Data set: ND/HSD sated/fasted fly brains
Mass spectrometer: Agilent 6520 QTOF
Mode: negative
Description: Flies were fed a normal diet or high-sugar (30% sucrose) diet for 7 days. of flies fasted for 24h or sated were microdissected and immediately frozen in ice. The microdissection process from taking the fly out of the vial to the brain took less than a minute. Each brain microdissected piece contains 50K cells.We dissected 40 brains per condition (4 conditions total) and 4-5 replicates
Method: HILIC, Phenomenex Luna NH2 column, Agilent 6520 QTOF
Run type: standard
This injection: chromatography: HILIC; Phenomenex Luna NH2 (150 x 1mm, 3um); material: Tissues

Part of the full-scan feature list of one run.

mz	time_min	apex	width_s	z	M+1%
968.996	7.04	5.7e2	13	-	-
908.054	7.04	5.5e2	39	-	-
129.093	7.04	5.0e2	14	-	-
263.042	7.05	7.0e2	7	-	-
194.937	7.07	1.1e3	10	-	-
258.923	7.07	7.9e2	17	-	-
271.088	7.07	6.4e2	9	-	-
248.045	7.09	4.9e2	6	-	-
388.817	7.09	4.8e2	16	-	-
233.046	7.10	8.2e2	17	-	-
152.933	7.10	5.4e2	13	-	-
366.883	7.12	6.3e2	10	-	-
155.946	7.14	1.2e3	71	-	-
116.963	7.14	9.1e2	22	-	-
227.199	7.14	8.5e2	7	-	-
727.991	7.14	6.4e2	74	-	-
196.902	7.14	5.7e2	7	-	-
388.813	7.14	5.5e2	23	-	-
156.989	7.14	5.2e2	20	-	-
336.897	7.15	1.1e3	42	-	-
285.188	7.15	6.8e2	13	-	-
370.868	7.15	5.7e2	37	-	-
293.889	7.15	5.3e2	55	-	-
212.913	7.17	7.6e2	5	-	-
807.991	7.20	7.0e2	65	-	-
794.008	7.20	5.2e2	35	-	-
116.962	7.22	1.1e3	48	-	-
205.159	7.24	5.7e2	49	-	-
135.971	7.27	8.3e2	58	-	-
209.066	7.27	7.9e2	24	-	-
185.152	7.27	5.6e2	15	-	-
186.973	7.29	9.5e2	66	-	-
287.911	7.30	9.1e2	66	-	-
194.905	7.30	7.3e2	6	-	-
339.030	7.30	5.2e2	6	-	-
233.043	7.32	7.4e2	22	-	-
263.045	7.32	6.1e2	9	-	-
185.156	7.35	4.7e2	9	-	-
1034.991	7.37	1.2e3	246	-	-
285.046	7.37	1.2e3	76	-	-
214.913	7.37	7.1e2	36	-	-
325.015	7.40	8.3e2	10	-	-
1031.986	7.40	5.6e2	8	-	-
330.988	7.40	5.0e2	8	-	-
212.913	7.40	4.9e2	6	-	-
1031.978	7.42	9.5e2	47	-	-
258.923	7.44	4.8e2	8	-	-
235.181	7.45	9.2e2	42	-	-
284.267	7.47	5.0e2	21	-	-
605.997	7.50	6.1e2	39	-	-
214.913	7.52	6.6e2	12	-	-
129.093	7.54	6.7e2	15	-	-
386.816	7.54	5.1e2	31	-	-
311.902	7.54	5.0e2	21	-	-
352.856	7.55	8.0e2	58	-	-
241.216	7.55	6.5e2	21	-	-
258.920	7.57	8.0e2	26	-	-
1031.987	7.57	7.4e2	6	-	-
327.014	7.60	6.0e2	40	-	-
211.063	7.60	5.6e2	59	-	-
272.878	7.60	5.5e2	9	-	-
706.992	7.62	8.1e2	25	-	-
325.020	7.62	8.0e2	11	-	-
156.946	7.64	1.1e3	73	-	-
256.236	7.64	8.3e2	42	-	-
115.076	7.65	8.6e2	94	-	-
185.154	7.65	6.9e2	30	-	-
196.905	7.65	5.8e2	25	-	-
129.090	7.65	5.0e2	9	-	-
336.898	7.67	1.0e3	34	-	-
177.042	7.67	9.7e2	24	-	-
212.071	7.67	6.1e2	15	-	-
209.070	7.69	8.6e2	13	-	-
274.881	7.69	6.5e2	39	-	-
280.984	7.69	5.4e2	6	-	-
174.061	7.69	5.4e2	33	-	-
116.964	7.70	7.5e2	13	-	-
214.917	7.70	6.4e2	6	-	-
150.937	7.70	5.1e2	14	-	-
155.948	7.72	9.2e2	5	-	-
121.028	7.72	7.7e2	20	-	-
194.936	7.74	1.0e3	10	-	-
958.972	7.74	9.4e2	104	-	-
1017.988	7.74	7.9e2	13	-	-
293.893	7.74	4.8e2	6	-	-
263.048	7.75	7.5e2	24	-	-
354.851	7.75	5.8e2	28	-	-
325.017	7.77	1.0e3	8	-	-
287.910	7.77	1.0e3	21	-	-
272.883	7.77	5.5e2	20	-	-
205.158	7.77	5.4e2	11	-	-
345.092	7.77	5.3e2	19	-	-
134.972	7.77	4.7e2	32	-	-
141.016	7.79	1.0e3	26	-	-
114.925	7.79	6.7e2	40	-	-
293.887	7.79	5.0e2	7	-	-
212.076	7.80	6.9e2	12	-	-
212.913	7.80	6.9e2	16	-	-
209.934	7.80	6.6e2	34	-	-
281.249	7.80	5.6e2	16	-	-
780.023	7.80	5.1e2	22	-	-
261.058	7.82	1.1e3	88	-	-
366.887	7.82	8.8e2	34	-	-
339.034	7.82	6.8e2	30	-	-
388.817	7.82	5.3e2	26	-	-
192.954	7.82	5.0e2	9	-	-
177.041	7.84	9.7e2	105	-	-
706.995	7.84	6.3e2	18	-	-
327.013	7.84	5.7e2	9	-	-
1042.038	7.85	7.7e2	16	-	-
94.980	7.85	6.9e2	18	-	-
129.091	7.85	6.4e2	13	-	-
386.820	7.85	5.0e2	9	-	-
293.175	7.87	1.3e3	17	-	-
271.084	7.87	5.5e2	14	-	-
325.021	7.89	7.1e2	15	-	-
112.985	7.89	7.0e2	41	-	-
908.050	7.89	5.3e2	37	-	-
214.914	7.89	5.0e2	13	-	-
293.890	7.90	5.8e2	7	-	-
313.179	7.92	8.6e2	9	-	-
794.006	7.92	8.4e2	5	-	-
325.016	7.92	7.4e2	7	-	-
209.067	7.92	6.9e2	29	-	-
1017.983	7.92	5.0e2	55	-	-
241.218	7.95	5.9e2	10	-	-
199.170	7.97	7.3e2	8	-	-
313.181	8.00	1.2e3	9	-	-
253.217	8.00	4.8e2	13	-	-
365.888	8.02	5.0e2	12	-	-
119.976	8.04	5.2e2	21	-	-
256.235	8.05	5.9e2	14	-	-
258.919	8.05	5.4e2	11	-	-
352.857	8.07	6.5e2	33	-	-
234.919	8.09	9.6e2	7	-	-
807.998	8.14	5.7e2	11	-	-
237.082	8.15	5.7e2	26	-	-
139.007	8.17	1.1e3	10	-	-
366.886	8.17	5.1e2	12	-	-
120.035	8.19	6.3e2	15	-	-
138.939	8.20	4.8e2	13	-	-
194.936	8.24	7.5e2	13	-	-
286.098	8.27	5.3e2	10	-	-
969.003	8.29	5.7e2	33	-	-
156.945	8.30	5.9e2	14	-	-
227.200	8.32	6.6e2	21	-	-
258.921	8.34	6.0e2	16	-	-
339.037	8.35	5.3e2	19	-	-
366.887	8.35	4.8e2	6	-	-
285.045	8.39	1.0e3	25	-	-
261.055	8.42	5.9e2	8	-	-
234.920	8.44	1.1e3	4	-	-
214.913	8.44	5.7e2	15	-	-
233.043	8.45	6.2e2	17	-	-
114.925	8.45	5.8e2	23	-	-
315.253	8.47	1.1e3	12	-	-
294.892	8.49	5.0e2	24	-	-
212.075	8.50	7.2e2	5	-	-
234.924	8.52	9.4e2	11	-	-
120.038	8.55	7.4e2	14	-	-
370.867	8.55	6.6e2	14	-	-
186.973	8.55	6.1e2	18	-	-
1062.016	8.55	5.1e2	74	-	-
212.917	8.55	4.7e2	17	-	-
156.948	8.57	7.6e2	11	-	-
354.855	8.57	4.8e2	16	-	-
271.085	8.59	6.0e2	15	-	-
261.059	8.60	7.9e2	24	-	-
1042.035	8.60	6.0e2	14	-	-
194.935	8.65	7.3e2	17	-	-
352.853	8.65	6.8e2	28	-	-
310.900	8.69	1.2e3	39	1	32
205.159	8.69	5.4e2	20	-	-
261.057	8.70	8.4e2	32	-	-
339.030	8.70	6.4e2	31	-	-
174.059	8.70	5.1e2	5	-	-
386.819	8.70	5.0e2	30	-	-
270.928	8.70	5.0e2	10	-	-
192.903	8.72	9.8e2	41	-	-
233.047	8.72	8.0e2	13	-	-
186.971	8.72	6.9e2	27	-	-
293.890	8.72	6.8e2	33	-	-
176.979	8.72	5.2e2	12	-	-
1031.984	8.74	7.1e2	35	-	-
325.018	8.75	9.5e2	19	-	-
258.920	8.75	7.8e2	21	-	-
194.905	8.75	6.7e2	43	-	-
207.012	8.75	6.5e2	8	-	-
388.813	8.75	5.0e2	37	-	-
268.154	8.77	6.9e2	11	-	-
706.994	8.77	6.1e2	95	-	-
129.091	8.77	6.0e2	11	-	-
241.217	8.77	5.9e2	23	-	-
354.854	8.77	5.0e2	19	-	-
121.031	8.77	4.9e2	17	-	-
120.038	8.79	6.9e2	18	-	-
112.985	8.79	6.7e2	10	-	-
209.935	8.79	6.2e2	29	-	-
605.999	8.79	5.0e2	68	-	-
366.889	8.80	7.3e2	7	-	-
